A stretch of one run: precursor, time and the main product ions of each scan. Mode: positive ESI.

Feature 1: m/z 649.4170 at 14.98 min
ions = [
    (649.4219,100),
    (628.4099,21),
    (614.4758,29),
    (548.3339,21),
    (529.4982,24),
    (467.3088,19),
    (434.0662,45),
    (415.0424,24),
    (283.1753,23),
    (234.0872,21)
]

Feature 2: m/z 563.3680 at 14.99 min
ions = [
    (545.4372,27),
    (528.4980,25),
    (479.1286,28),
    (386.9860,29),
    (381.4395,24),
    (354.3551,65),
    (241.9884,23),
    (124.1230,100),
    (124.0597,24),
    (100.1126,27)
]

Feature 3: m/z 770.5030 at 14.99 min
ions = [
    (770.5119,100),
    (766.1143,38),
    (742.1930,6),
    (711.6268,7),
    (505.3387,6),
    (491.3243,9),
    (329.2502,9),
    (158.0897,6),
    (117.0980,8),
    (80.9480,6)
]

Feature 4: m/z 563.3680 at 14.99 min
ions = [
    (526.3656,32),
    (499.8925,28),
    (431.2703,27),
    (395.2054,27),
    (354.3544,54),
    (300.2163,27),
    (291.3027,28),
    (261.1977,27),
    (260.8992,100),
    (100.1140,61)
]

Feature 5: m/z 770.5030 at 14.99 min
ions = [
    (770.5023,100),
    (756.2269,5),
    (722.7944,6),
    (652.4315,6),
    (629.0883,9),
    (606.3497,5),
    (359.3209,6),
    (213.1078,5),
    (175.1355,9),
    (137.1226,5)
]

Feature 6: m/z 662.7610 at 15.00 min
ions = [
    (627.5717,51),
    (593.4100,46),
    (589.4325,41),
    (578.0476,49),
    (577.3541,46),
    (552.9767,39),
    (541.4735,100),
    (409.7856,44),
    (389.2804,37),
    (275.2102,56)
]

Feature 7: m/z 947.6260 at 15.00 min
ions = [
    (940.8481,22),
    (881.4840,24),
    (771.8691,62),
    (765.9870,22),
    (753.4788,25),
    (739.2523,22),
    (711.4850,100),
    (609.0161,22),
    (474.3542,23),
    (235.1778,22)
]

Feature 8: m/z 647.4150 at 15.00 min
ions = [
    (635.9047,50),
    (629.4160,57),
    (628.7566,64),
    (621.2332,93),
    (612.4124,60),
    (606.3817,57),
    (585.5563,100),
    (541.3206,50),
    (463.2389,50),
    (189.0396,48)
]

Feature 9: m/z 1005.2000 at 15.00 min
ions = [
    (1005.1868,100),
    (985.6962,3),
    (939.5135,3),
    (853.5678,2),
    (835.5614,2),
    (801.4605,2),
    (731.8297,3),
    (720.2056,3),
    (629.7661,2),
    (277.9331,4)
]

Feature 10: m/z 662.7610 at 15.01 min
ions = [
    (650.4178,43),
    (628.7803,72),
    (627.5114,42),
    (602.5766,45),
    (592.9224,66),
    (551.3115,42),
    (438.7664,49),
    (281.0777,42),
    (230.8037,100),
    (151.1531,39)
]

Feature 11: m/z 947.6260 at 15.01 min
ions = [
    (947.6158,100),
    (852.5746,13),
    (810.2183,9),
    (731.5468,8),
    (713.1740,13),
    (584.5403,8),
    (457.1731,13),
    (301.0994,7),
    (282.7744,8),
    (225.1180,8)
]

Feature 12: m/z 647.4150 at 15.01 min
ions = [
    (629.7597,51),
    (629.0825,99),
    (628.7415,49),
    (607.4136,77),
    (524.8552,45),
    (483.5531,100),
    (343.2197,51),
    (311.2286,54),
    (231.8777,37),
    (144.1076,49)
]

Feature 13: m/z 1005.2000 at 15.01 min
ions = [
    (1005.1942,100),
    (969.6362,3),
    (969.1447,4),
    (967.6749,5),
    (790.4462,3),
    (732.9068,2),
    (713.1998,3),
    (450.9758,3),
    (371.0948,2),
    (216.9273,3)
]

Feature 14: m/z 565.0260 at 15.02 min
ions = [
    (547.5297,21),
    (442.8076,17),
    (441.8038,44),
    (241.1620,100),
    (240.1840,21),
    (240.1508,39),
    (215.0278,17),
    (209.2010,36),
    (195.1279,37),
    (95.0915,21)
]

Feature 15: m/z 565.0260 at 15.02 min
ions = [
    (547.3649,49),
    (540.1009,30),
    (467.4007,47),
    (442.8244,64),
    (442.7883,32),
    (441.8019,100),
    (414.9622,34),
    (411.3593,30),
    (254.2544,29),
    (174.9939,33)
]

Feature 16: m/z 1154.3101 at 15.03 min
ions = [
    (1046.6943,55),
    (1020.0201,78),
    (897.6027,100),
    (837.8806,49),
    (806.8296,69),
    (770.3992,82),
    (711.4594,57),
    (702.0110,41),
    (532.0344,45),
    (359.0770,84)
]

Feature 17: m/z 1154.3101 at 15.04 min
ions = [
    (1154.3270,100),
    (930.9672,25),
    (839.5743,8),
    (770.5285,11),
    (722.1196,11),
    (717.5876,7),
    (680.0962,14),
    (600.9129,8),
    (590.9365,8),
    (446.1127,11)
]

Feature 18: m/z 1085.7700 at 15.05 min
ions = [
    (1085.7780,100),
    (979.8954,10),
    (931.5921,12),
    (925.2689,10),
    (866.6011,10),
    (796.7836,8),
    (780.5725,9),
    (779.0550,11),
    (764.1735,9),
    (301.0605,9)
]

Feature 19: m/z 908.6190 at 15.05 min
ions = [
    (908.6267,100),
    (898.8201,6),
    (887.9124,8),
    (863.6304,7),
    (803.4783,5),
    (790.2175,10),
    (682.9294,6),
    (629.1108,5),
    (272.1823,16),
    (115.0849,21)
]

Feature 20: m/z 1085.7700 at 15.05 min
ions = [
    (1085.7782,100),
    (1045.1637,23),
    (1040.0206,20),
    (932.1461,55),
    (884.7405,46),
    (848.3312,18),
    (762.9282,19),
    (731.1408,18),
    (240.9996,21)
]

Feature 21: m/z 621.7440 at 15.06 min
ions = [
    (614.4085,88),
    (439.3016,85),
    (432.1260,67),
    (380.7366,100),
    (371.2579,67),
    (371.2386,71),
    (343.2308,67),
    (329.1344,77),
    (117.0927,63),
    (101.0661,88)
]

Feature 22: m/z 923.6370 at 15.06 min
ions = [
    (923.6498,100),
    (888.7787,20),
    (822.3944,27),
    (760.2141,59),
    (665.7045,31),
    (600.4182,19),
    (494.4001,21),
    (283.3055,20),
    (141.1679,19),
    (133.0902,29)
]

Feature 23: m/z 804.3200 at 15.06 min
ions = [
    (752.5100,35),
    (719.5343,20),
    (692.9828,100),
    (685.8195,33),
    (649.9149,20),
    (611.3949,22),
    (465.2753,27),
    (353.2093,26),
    (188.1152,27),
    (101.0942,23)
]

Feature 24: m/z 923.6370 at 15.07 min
ions = [
    (898.2216,57),
    (842.0007,57),
    (787.2484,57),
    (775.1990,73),
    (753.5873,57),
    (731.1318,57),
    (687.4149,62),
    (639.9631,84),
    (616.2815,65),
    (355.0649,100)
]

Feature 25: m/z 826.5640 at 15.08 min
ions = [
    (826.5629,59),
    (787.0182,100),
    (786.5339,93),
    (781.6564,61),
    (743.4962,56),
    (621.9279,63),
    (496.7047,54),
    (331.2262,76),
    (310.7160,100),
    (117.0896,85)
]

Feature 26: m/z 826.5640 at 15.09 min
ions = [
    (805.2253,94),
    (787.5306,54),
    (739.5027,100),
    (709.4763,81),
    (620.4064,67),
    (609.6473,52),
    (550.3714,48),
    (503.3222,52),
    (431.2704,58),
    (251.1768,63)
]

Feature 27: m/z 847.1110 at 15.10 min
ions = [
    (847.1072,57),
    (819.5588,45),
    (776.2924,47),
    (763.1473,45),
    (762.9050,77),
    (629.4382,100),
    (615.3793,42),
    (582.4475,62),
    (477.7474,42),
    (100.1113,40)
]

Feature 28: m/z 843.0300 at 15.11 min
ions = [
    (795.0362,44),
    (794.5456,77),
    (693.9320,57),
    (674.6933,50),
    (670.5075,97),
    (537.4966,48),
    (415.3217,44),
    (341.7918,44),
    (244.1676,81),
    (101.1123,100)
]

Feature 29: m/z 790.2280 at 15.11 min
ions = [
    (770.0100,58),
    (742.9077,40),
    (723.9197,49),
    (695.4349,54),
    (628.7431,54),
    (610.3262,54),
    (478.3280,53),
    (462.1277,49),
    (282.0568,100),
    (133.0863,47)
]

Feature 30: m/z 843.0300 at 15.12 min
ions = [
    (762.8835,29),
    (741.5282,32),
    (717.4535,36),
    (644.3507,33),
    (630.7512,42),
    (564.3879,29),
    (366.0069,32),
    (277.2192,29),
    (193.1206,31),
    (100.1150,100)
]

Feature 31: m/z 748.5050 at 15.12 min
ions = [
    (748.5068,78),
    (726.1476,71),
    (711.9813,100),
    (707.9576,43),
    (639.3992,39),
    (603.9359,43),
    (583.3885,59),
    (407.2557,62),
    (316.1957,49),
    (186.1203,70)
]

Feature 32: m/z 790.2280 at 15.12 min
ions = [
    (767.5198,67),
    (728.4938,58),
    (713.9583,51),
    (512.2795,45),
    (401.2450,45),
    (302.7021,69),
    (195.1234,44),
    (175.1331,44),
    (117.0960,100),
    (100.1156,71)
]

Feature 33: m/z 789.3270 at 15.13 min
ions = [
    (784.5539,38),
    (760.7960,32),
    (704.9616,65),
    (687.4569,56),
    (662.7990,32),
    (623.5287,47),
    (289.6916,32),
    (284.1528,44),
    (281.1827,67),
    (57.0738,100)
]

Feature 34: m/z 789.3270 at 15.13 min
ions = [
    (783.8004,46),
    (763.4253,48),
    (749.3422,100),
    (748.3604,68),
    (715.4573,54),
    (705.5361,40),
    (526.5536,62),
    (505.3312,40),
    (157.1226,92),
    (87.0458,64)
]

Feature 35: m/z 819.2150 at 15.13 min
ions = [
    (819.2072,100),
    (663.1682,11),
    (517.9932,11),
    (456.4406,8),
    (449.2637,15),
    (439.2890,11),
    (419.2639,9),
    (322.7120,7),
    (271.1219,7),
    (192.9952,7)
]

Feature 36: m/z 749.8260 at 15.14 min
ions = [
    (749.8358,100),
    (744.8389,8),
    (707.4351,6),
    (583.4011,8),
    (564.3866,7),
    (512.5215,7),
    (451.3068,6),
    (369.2184,8),
    (202.1336,10),
    (117.0902,10)
]

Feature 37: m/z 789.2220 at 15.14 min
ions = [
    (765.5276,95),
    (746.6838,77),
    (743.5093,60),
    (479.3589,52),
    (465.2692,60),
    (443.0483,50),
    (436.8330,60),
    (394.8839,100),
    (366.7248,47),
    (291.2181,67)
]

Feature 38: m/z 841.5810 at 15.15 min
ions = [
    (841.5705,100),
    (813.8758,67),
    (813.5508,47),
    (801.3918,53),
    (759.9382,61),
    (753.2982,37),
    (642.4515,46),
    (628.7565,92),
    (608.4171,38),
    (215.1754,35)
]

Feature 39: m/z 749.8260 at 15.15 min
ions = [
    (749.8340,100),
    (701.4377,7),
    (691.5215,7),
    (676.6238,4),
    (666.4525,4),
    (655.5753,4),
    (624.0709,6),
    (486.8269,4),
    (419.1390,4),
    (117.0854,4)
]

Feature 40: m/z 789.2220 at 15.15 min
ions = [
    (778.9049,88),
    (705.5493,58),
    (703.8765,56),
    (619.4822,58),
    (476.7885,53),
    (456.1758,47),
    (432.7680,100),
    (353.3371,63),
    (338.2281,47),
    (157.1085,86)
]

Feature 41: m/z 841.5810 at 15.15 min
ions = [
    (841.5867,68),
    (795.5102,66),
    (722.4696,89),
    (629.8406,66),
    (548.3540,70),
    (429.4076,100),
    (283.2903,73),
    (244.1696,68),
    (185.1120,57),
    (173.1181,59)
]

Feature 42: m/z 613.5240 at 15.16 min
ions = [
    (511.4661,79),
    (447.2740,79),
    (425.4460,83),
    (405.2538,76),
    (397.9655,100),
    (397.2448,97),
    (371.2365,72),
    (335.1230,72),
    (181.0860,86),
    (133.0852,86)
]

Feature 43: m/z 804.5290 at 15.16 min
ions = [
    (804.5353,100),
    (768.5228,12),
    (730.7124,13),
    (665.4218,8),
    (663.1302,11),
    (533.3362,9),
    (389.1705,7),
    (359.7117,10),
    (321.2253,7),
    (178.1281,15)
]

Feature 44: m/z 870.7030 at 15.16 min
ions = [
    (870.7086,100),
    (843.2507,6),
    (842.8847,7),
    (751.1869,5),
    (742.4213,5),
    (731.1738,12),
    (680.6282,6),
    (387.8843,5),
    (255.2648,5),
    (117.0989,9)
]

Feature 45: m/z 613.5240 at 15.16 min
ions = [
    (538.4070,40),
    (492.8849,58),
    (481.2939,50),
    (415.2639,100),
    (371.2310,43),
    (357.0905,47),
    (310.1902,40),
    (300.9713,63),
    (172.9926,38),
    (161.1235,38)
]

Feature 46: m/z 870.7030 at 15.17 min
ions = [
    (870.7125,100),
    (851.5142,9),
    (843.2525,9),
    (842.8990,11),
    (809.8532,7),
    (714.9077,7),
    (401.2866,6),
    (360.7391,6),
    (195.1194,7),
    (133.0952,15)
]

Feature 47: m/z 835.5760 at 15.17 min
ions = [
    (835.5703,100),
    (815.5786,2),
    (779.8549,3),
    (772.5361,3),
    (766.5092,3),
    (751.5988,2),
    (687.8220,3),
    (505.3282,3),
    (364.9102,4),
    (99.0842,2)
]

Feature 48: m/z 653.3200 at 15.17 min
ions = [
    (638.1716,48),
    (636.5942,100),
    (635.5042,60),
    (634.7292,34),
    (563.3911,56),
    (541.4323,69),
    (485.4680,32),
    (358.2935,43),
    (337.2368,49),
    (303.2651,36)
]

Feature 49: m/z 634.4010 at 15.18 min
ions = [
    (634.3961,100),
    (620.3915,45),
    (607.3701,54),
    (574.3869,40),
    (325.3241,21),
    (309.1982,44),
    (257.2002,55),
    (210.1476,24),
    (141.1667,38),
    (124.9008,20)
]

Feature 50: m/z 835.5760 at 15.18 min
ions = [
    (835.5721,100),
    (772.5550,2),
    (736.6083,2),
    (651.4338,2),
    (626.3991,2),
    (574.4631,3),
    (530.1887,2),
    (520.2775,2),
    (215.1488,2),
    (116.1065,2)
]

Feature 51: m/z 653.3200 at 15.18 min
ions = [
    (636.5850,84),
    (534.3947,100),
    (491.3322,64),
    (483.9934,73),
    (459.0964,67),
    (311.2850,84),
    (280.2544,71),
    (273.1175,69),
    (175.1369,64),
    (88.0488,62)
]

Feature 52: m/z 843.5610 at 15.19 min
ions = [
    (843.5623,100),
    (808.5572,7),
    (798.5601,11),
    (690.0709,6),
    (505.3297,5),
    (383.2230,8),
    (371.2552,8),
    (336.2638,4),
    (316.2725,8),
    (230.1601,5)
]

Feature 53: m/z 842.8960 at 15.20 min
ions = [
    (842.9041,100),
    (820.1766,22),
    (770.6151,19),
    (758.1267,22),
    (698.4994,9),
    (625.8023,10),
    (450.4375,17),
    (415.2539,9),
    (409.7644,19),
    (231.1612,9)
]

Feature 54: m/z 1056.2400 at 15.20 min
ions = [
    (1056.2305,100),
    (1027.9930,5),
    (996.9219,8),
    (989.2092,5),
    (970.8122,5),
    (961.1700,6),
    (933.9117,5),
    (904.8707,8),
    (736.4713,5),
    (615.3530,6)
]

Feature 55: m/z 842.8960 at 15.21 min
ions = [
    (842.8853,100),
    (814.5417,31),
    (743.1132,25),
    (727.1682,45),
    (663.4411,29),
    (662.7919,29),
    (655.4177,47),
    (565.5093,26),
    (157.1297,32),
    (83.0866,32)
]

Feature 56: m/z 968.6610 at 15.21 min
ions = [
    (968.6702,100),
    (935.7050,15),
    (824.2051,10),
    (750.4919,10),
    (693.7885,33),
    (683.0911,11),
    (576.8652,10),
    (525.1854,8),
    (487.3402,10),
    (233.1137,10)
]

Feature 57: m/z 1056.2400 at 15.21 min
ions = [
    (1039.8507,64),
    (1027.3633,75),
    (983.5605,79),
    (975.9126,75),
    (874.9213,71),
    (819.1715,71),
    (695.9490,93),
    (491.1588,100),
    (159.1351,71)
]

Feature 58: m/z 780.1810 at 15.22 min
ions = [
    (751.1752,45),
    (699.4348,57),
    (591.4896,48),
    (578.8750,100),
    (419.3907,55),
    (331.2467,80),
    (273.1758,40),
    (232.1888,45),
    (172.8833,48),
    (113.1332,68)
]

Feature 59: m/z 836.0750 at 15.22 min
ions = [
    (836.0756,100),
    (813.8858,20),
    (777.1541,7),
    (739.6258,4),
    (701.4466,4),
    (655.5388,5),
    (581.4068,3),
    (557.7610,4),
    (497.2137,7),
    (159.1408,4)
]

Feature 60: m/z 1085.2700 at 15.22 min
ions = [
    (1001.4543,53),
    (983.1404,55),
    (915.6719,70),
    (893.8536,77),
    (824.4427,100),
    (803.1399,65),
    (799.5288,60),
    (758.5601,80),
    (547.0306,85),
    (246.0026,55)
]

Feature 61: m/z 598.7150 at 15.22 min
ions = [
    (589.4722,50),
    (576.9608,41),
    (558.4824,95),
    (480.3540,46),
    (466.1185,100),
    (453.5278,36),
    (421.2154,70),
    (308.3410,39),
    (258.1639,46),
    (87.0479,38)
]

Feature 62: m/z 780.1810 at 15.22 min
ions = [
    (780.1832,100),
    (776.6011,4),
    (775.7488,9),
    (762.5115,5),
    (734.5877,6),
    (721.4717,5),
    (717.5016,4),
    (339.2331,18),
    (251.1425,6),
    (241.1423,5)
]

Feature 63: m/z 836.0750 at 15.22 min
ions = [
    (836.0739,100),
    (820.2026,9),
    (813.5530,16),
    (797.5656,26),
    (722.9064,17),
    (700.5439,12),
    (652.8983,9),
    (591.9596,8),
    (532.3315,9),
    (318.1669,8)
]

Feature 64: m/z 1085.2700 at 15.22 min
ions = [
    (965.6744,51),
    (903.3740,77),
    (857.0029,51),
    (823.7297,63),
    (812.0573,60),
    (758.2839,100),
    (750.7668,74),
    (746.2649,60)
]

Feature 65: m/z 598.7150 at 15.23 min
ions = [
    (598.7118,100),
    (583.3827,77),
    (499.2266,69),
    (427.9287,46),
    (415.2579,60),
    (411.0675,50),
    (350.0878,46),
    (177.1121,75),
    (133.0823,40),
    (100.1096,38)
]

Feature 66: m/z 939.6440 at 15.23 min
ions = [
    (939.6335,100),
    (853.6947,14),
    (800.6647,17),
    (780.9915,12),
    (747.9797,14),
    (715.0891,11),
    (652.6650,11),
    (573.9476,11),
    (447.2981,22),
    (439.0921,20)
]

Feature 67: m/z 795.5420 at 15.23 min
ions = [
    (795.5446,100),
    (792.5253,18),
    (716.9076,8),
    (716.6142,8),
    (584.7078,12),
    (525.4254,9),
    (402.9422,6),
    (255.2375,16),
    (159.1171,7),
    (97.0690,8)
]

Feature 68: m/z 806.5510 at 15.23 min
ions = [
    (806.5561,100),
    (786.9924,79),
    (771.5219,50),
    (760.1636,54),
    (673.0247,54),
    (600.9454,68),
    (585.8975,50),
    (496.3376,59),
    (467.3015,54),
    (397.2829,56)
]

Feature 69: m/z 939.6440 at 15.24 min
ions = [
    (939.6379,100),
    (910.9066,11),
    (854.6092,6),
    (828.8895,8),
    (807.5325,6),
    (717.4747,15),
    (661.5289,7),
    (522.0543,7),
    (426.1432,6),
    (274.9674,10)
]

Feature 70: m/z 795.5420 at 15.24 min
ions = [
    (795.5486,100),
    (774.8608,6),
    (750.6079,6),
    (722.7174,6),
    (648.1119,11),
    (537.4713,8),
    (517.0798,8),
    (302.2848,5),
    (285.1754,7),
    (73.0247,5)
]

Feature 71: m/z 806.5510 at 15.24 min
ions = [
    (800.4254,71),
    (788.7035,44),
    (760.1876,46),
    (739.8430,46),
    (728.9906,100),
    (715.6737,46),
    (669.5577,81),
    (607.3945,44),
    (134.0275,69),
    (100.1071,50)
]

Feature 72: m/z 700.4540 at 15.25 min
ions = [
    (700.4609,100),
    (678.1236,15),
    (664.4380,46),
    (663.2643,29),
    (643.5020,30),
    (625.1174,21),
    (571.6942,20),
    (503.3145,19),
    (373.2543,20),
    (231.0618,21)
]

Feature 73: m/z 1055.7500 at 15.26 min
ions = [
    (1047.5862,30),
    (1035.6907,35),
    (1005.1840,28),
    (953.9675,37),
    (872.2418,44),
    (781.0234,100),
    (693.3209,35),
    (301.0190,48),
    (265.1775,28),
    (238.9987,30)
]

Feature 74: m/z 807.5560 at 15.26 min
ions = [
    (807.5539,100),
    (772.5823,10),
    (751.1044,9),
    (704.5128,7),
    (702.7773,9),
    (646.1791,8),
    (595.1851,7),
    (311.1981,10),
    (194.1138,8),
    (163.0861,8)
]

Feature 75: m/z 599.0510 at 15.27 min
ions = [
    (559.5255,100),
    (553.3157,72),
    (522.8924,86),
    (430.2778,74),
    (415.2515,67),
    (327.1996,88),
    (268.9983,81),
    (259.0922,63),
    (245.0773,74),
    (221.0564,86)
]

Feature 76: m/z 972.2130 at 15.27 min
ions = [
    (942.2186,79),
    (931.8831,69),
    (858.0891,100),
    (660.6415,98),
    (445.3550,62),
    (371.2325,81),
    (360.7501,88),
    (311.7186,77),
    (273.1892,69),
    (87.0441,60)
]

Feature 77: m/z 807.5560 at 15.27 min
ions = [
    (807.5582,100),
    (743.5109,6),
    (665.1922,5),
    (593.3661,8),
    (563.3978,7),
    (467.2934,5),
    (391.9899,7),
    (283.2559,6),
    (191.1752,5),
    (144.1185,12)
]

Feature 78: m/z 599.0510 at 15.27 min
ions = [
    (558.8127,100),
    (516.9609,100),
    (401.2993,86),
    (387.2367,90),
    (329.0636,95),
    (266.1584,86),
    (125.1376,95)
]

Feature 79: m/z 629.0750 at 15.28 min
ions = [
    (583.5255,35),
    (577.4894,100),
    (566.4263,35),
    (496.7510,63),
    (484.9763,74),
    (460.0476,33),
    (425.1116,35),
    (416.2728,35),
    (186.1244,46),
    (131.0725,54)
]

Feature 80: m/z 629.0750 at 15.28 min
ions = [
    (612.4821,67),
    (589.4028,100),
    (582.4683,50),
    (537.1127,67),
    (527.9443,45),
    (459.2027,53),
    (338.2217,60),
    (199.1569,52),
    (167.9219,50),
    (133.0911,67)
]

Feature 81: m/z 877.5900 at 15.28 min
ions = [
    (877.5917,100),
    (863.6112,4),
    (803.5536,4),
    (790.5301,14),
    (663.4384,5),
    (648.4399,9),
    (628.5441,3),
    (309.2306,6),
    (251.1772,5),
    (157.1213,4)
]

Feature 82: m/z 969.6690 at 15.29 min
ions = [
    (969.6608,100),
    (885.6630,3),
    (846.6168,3),
    (839.5530,4),
    (798.0496,4),
    (755.5613,3),
    (715.2073,4),
    (342.7712,5),
    (177.1117,4),
    (175.1300,6)
]

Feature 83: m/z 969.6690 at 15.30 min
ions = [
    (952.8948,52),
    (863.0568,35),
    (765.6633,55),
    (760.1828,81),
    (648.0989,40),
    (480.2697,44),
    (430.7878,100),
    (411.2763,31),
    (349.2782,44),
    (273.1534,33)
]

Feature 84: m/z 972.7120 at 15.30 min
ions = [
    (972.7110,100),
    (926.5969,8),
    (877.6080,9),
    (840.9301,8),
    (827.5914,10),
    (827.5479,14),
    (634.7358,12),
    (458.2967,9),
    (369.3632,9),
    (244.1729,13)
]

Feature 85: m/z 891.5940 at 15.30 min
ions = [
    (891.6025,100),
    (878.5856,12),
    (868.1785,20),
    (862.9176,24),
    (764.8682,12),
    (648.7811,12),
    (451.2518,12),
    (439.0971,13),
    (243.1527,39),
    (153.1712,14)
]

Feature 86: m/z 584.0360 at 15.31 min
ions = [
    (543.3229,43),
    (390.9922,50),
    (267.1796,37),
    (251.0461,52),
    (228.2422,77),
    (177.1124,98),
    (169.0504,100),
    (133.0806,39),
    (123.0461,36),
    (67.0146,37)
]

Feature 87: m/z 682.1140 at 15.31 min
ions = [
    (652.4291,73),
    (648.0987,73),
    (637.5639,100),
    (605.3589,43),
    (496.2090,50),
    (488.3430,57),
    (348.0638,59),
    (326.0313,57),
    (169.0506,66)
]

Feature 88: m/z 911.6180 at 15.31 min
ions = [
    (911.6101,100),
    (892.8727,4),
    (699.9601,4),
    (648.4271,4),
    (600.9156,4),
    (597.4193,4),
    (506.4558,4),
    (431.0883,6),
    (291.1985,4),
    (273.1837,3)
]

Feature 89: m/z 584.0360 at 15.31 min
ions = [
    (578.3561,55),
    (543.5228,100),
    (487.3199,51),
    (481.0386,43),
    (347.1768,49),
    (307.1521,47),
    (283.1599,47),
    (177.1117,49),
    (165.9257,41),
    (133.0934,47)
]

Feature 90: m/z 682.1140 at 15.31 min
ions = [
    (682.1215,100),
    (678.5729,11),
    (653.7692,8),
    (653.4112,9),
    (582.3811,11),
    (497.2823,8),
    (423.3538,13),
    (302.1941,11),
    (183.9699,11),
    (175.1360,15)
]

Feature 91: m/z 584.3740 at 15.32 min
ions = [
    (556.3994,60),
    (556.3434,90),
    (484.1082,73),
    (482.3080,56),
    (454.7807,69),
    (446.2792,48),
    (347.1505,71),
    (219.1306,100),
    (203.0241,85),
    (89.0619,48)
]

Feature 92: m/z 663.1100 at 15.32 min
ions = [
    (663.1177,100),
    (651.9902,3),
    (625.4080,4),
    (622.9935,6),
    (537.2656,3),
    (478.1525,3),
    (415.2560,3),
    (355.8551,9),
    (354.0150,3),
    (101.0795,6)
]

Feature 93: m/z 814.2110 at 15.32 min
ions = [
    (814.2043,100),
    (797.7881,14),
    (776.5502,14),
    (737.4905,13),
    (611.9913,11),
    (532.5310,15),
    (510.5282,23),
    (414.1028,12),
    (377.4178,14),
    (175.1420,12)
]

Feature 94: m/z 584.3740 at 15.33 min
ions = [
    (570.1558,100),
    (556.3356,59),
    (543.4244,68),
    (468.3112,57),
    (425.7555,49),
    (372.2228,57),
    (214.1587,51),
    (133.0926,49),
    (133.0847,62)
]

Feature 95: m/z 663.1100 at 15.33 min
ions = [
    (649.6388,50),
    (621.4140,52),
    (616.1071,57),
    (607.3802,87),
    (579.6223,100),
    (565.5476,50),
    (551.3350,98),
    (495.2631,52),
    (385.2050,50),
    (59.0519,52)
]

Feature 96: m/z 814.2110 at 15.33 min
ions = [
    (814.2098,100),
    (755.2230,6),
    (752.4020,8),
    (726.3740,8),
    (706.4675,5),
    (660.6730,5),
    (633.9914,6),
    (617.3939,6),
    (473.9424,7),
    (186.1300,5)
]

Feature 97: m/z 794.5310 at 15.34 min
ions = [
    (794.5313,100),
    (773.4949,13),
    (744.2661,14),
    (693.9397,16),
    (648.7642,23),
    (619.3970,13),
    (432.9396,16),
    (313.9737,15),
    (305.1473,16),
    (125.1296,25)
]

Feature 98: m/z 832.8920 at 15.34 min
ions = [
    (832.8843,100),
    (824.0344,30),
    (813.8804,30),
    (786.6077,35),
    (742.4413,26),
    (689.0769,32),
    (630.6886,24),
    (343.0233,33),
    (315.1423,30),
    (221.1432,30)
]

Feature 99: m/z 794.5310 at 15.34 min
ions = [
    (794.5277,100),
    (770.5151,38),
    (764.9974,16),
    (724.4911,16),
    (723.4506,16),
    (717.5475,34),
    (666.4974,19),
    (653.4193,24),
    (175.1304,15),
    (147.0024,15)
]

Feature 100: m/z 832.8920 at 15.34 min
ions = [
    (832.8997,100),
    (813.9523,15),
    (805.5598,15),
    (804.8862,18),
    (750.5118,21),
    (706.8042,32),
    (682.4368,14),
    (648.1096,15),
    (586.8232,21),
    (221.0720,12)
]

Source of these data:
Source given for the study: cover crops
Preparation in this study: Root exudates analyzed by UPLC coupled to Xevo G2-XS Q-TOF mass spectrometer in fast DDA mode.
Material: root exudate
Dataset: CoverCrop RootExudates LCMS/MS DDA
